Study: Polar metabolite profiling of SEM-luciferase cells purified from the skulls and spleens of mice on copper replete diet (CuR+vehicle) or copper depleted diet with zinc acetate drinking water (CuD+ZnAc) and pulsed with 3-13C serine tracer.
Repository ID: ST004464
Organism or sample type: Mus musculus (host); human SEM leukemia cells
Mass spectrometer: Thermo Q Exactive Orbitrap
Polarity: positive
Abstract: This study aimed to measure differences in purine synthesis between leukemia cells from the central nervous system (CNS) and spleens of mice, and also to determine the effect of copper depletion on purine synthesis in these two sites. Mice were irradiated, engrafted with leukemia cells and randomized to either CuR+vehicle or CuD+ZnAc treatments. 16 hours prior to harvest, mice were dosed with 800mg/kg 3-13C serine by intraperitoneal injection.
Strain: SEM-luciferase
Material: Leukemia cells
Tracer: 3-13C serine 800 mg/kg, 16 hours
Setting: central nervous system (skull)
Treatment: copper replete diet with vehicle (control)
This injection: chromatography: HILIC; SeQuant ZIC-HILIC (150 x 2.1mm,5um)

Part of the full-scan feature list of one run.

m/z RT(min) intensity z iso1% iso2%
142.070 9.68 5.6e5 - - -
966.595 9.68 5.3e5 - - -
104.103 9.68 3.7e5 - - -
447.024 9.68 3.0e5 - - -
132.101 9.68 2.9e5 - - -
766.050 9.68 2.3e5 - - -
755.058 9.70 1.5e6 2 50 -
825.570 9.70 1.0e6 2 71 -
896.082 9.70 9.2e5 - - -
512.022 9.70 7.0e5 - - -
788.071 9.70 5.3e5 - - -
283.165 9.70 4.7e5 - - -
858.580 9.70 3.5e5 - - -
165.011 9.70 3.2e5 - - -
695.539 9.70 2.9e5 - - -
234.104 9.70 2.6e5 - - -
588.994 9.70 2.2e5 - - -
222.109 9.70 1.8e5 - - -
836.561 9.70 1.7e5 - - -
184.066 9.72 1.3e6 - - -
945.073 9.72 1.1e6 - - -
684.548 9.72 7.7e5 - - -
232.136 9.72 4.0e5 - - -
874.560 9.72 3.9e5 - - -
211.069 9.72 2.5e5 - - -
258.655 9.72 2.4e5 - - -
210.074 9.72 2.2e5 - - -
190.107 9.72 1.8e5 - - -
354.971 9.72 1.8e5 - - -
159.148 9.72 1.5e5 - - -
685.009 9.74 6.7e5 - - -
179.981 9.74 6.0e5 - - -
733.537 9.74 4.8e5 - - -
204.132 9.74 2.7e5 - - -
281.130 9.74 2.6e5 - - -
365.050 9.74 2.0e5 - - -
150.058 9.74 1.6e5 - - -
141.018 9.74 1.4e5 - - -
782.530 9.76 3.0e5 - - -
244.052 9.76 2.5e5 - - -
247.123 9.76 2.2e5 - - -
506.059 9.76 2.2e5 - - -
396.177 9.76 1.9e5 - - -
343.279 9.76 1.7e5 - - -
362.079 9.76 1.6e5 - - -
221.074 9.78 1.3e6 1 14 -
761.005 9.78 1.2e6 - - -
902.028 9.78 1.0e6 - - -
522.008 9.78 6.3e5 - - -
491.978 9.78 5.9e5 - - -
543.990 9.78 3.8e5 - - -
641.966 9.78 3.8e5 - - -
297.073 9.78 3.2e5 - - -
278.089 9.78 2.5e5 - - -
158.044 9.78 2.4e5 - - -
632.993 9.78 2.2e5 - - -
708.455 9.78 1.9e5 - - -
577.380 9.78 1.7e5 - - -
206.064 9.78 1.6e5 - - -
739.944 9.78 1.5e5 - - -
235.088 9.80 1.5e6 - - -
294.092 9.80 5.5e5 - - -
248.071 9.80 3.8e5 - - -
358.081 9.80 3.2e5 - - -
254.102 9.80 1.7e5 - - -
150.112 9.80 1.7e5 - - -
255.200 9.80 1.5e5 - - -
120.966 9.82 9.9e5 - - -
146.081 9.82 7.3e5 - - -
104.110 9.82 4.1e5 - - -
844.407 9.82 3.0e5 - - -
195.076 9.82 1.6e5 - - -
708.221 9.82 1.5e5 - - -
143.044 9.82 1.5e5 - - -
302.075 9.83 2.3e5 - - -
263.069 9.83 2.3e5 - - -
486.955 9.83 1.9e5 - - -
372.026 9.83 1.8e5 - - -
314.063 9.83 1.7e5 - - -
242.171 9.83 1.3e5 - - -
606.063 9.85 1.0e6 1 26 -
545.953 9.85 4.6e5 - - -
422.956 9.85 4.3e5 - - -
326.995 9.85 3.9e5 - - -
475.066 9.85 2.3e5 - - -
403.096 9.85 2.1e5 - - -
71.939 9.85 2.1e5 - - -
419.091 9.85 1.8e5 - - -
71.938 9.85 1.7e5 - - -
237.192 9.85 1.6e5 - - -
138.068 9.85 1.5e5 - - -
643.930 9.85 1.5e5 - - -
621.406 9.85 1.4e5 - - -
263.080 9.87 9.9e5 - - -
248.081 9.87 7.9e5 - - -
175.071 9.87 7.7e5 - - -
502.915 9.87 4.5e5 - - -
379.917 9.87 3.6e5 - - -
402.982 9.87 3.5e5 - - -
466.067 9.87 3.4e5 - - -
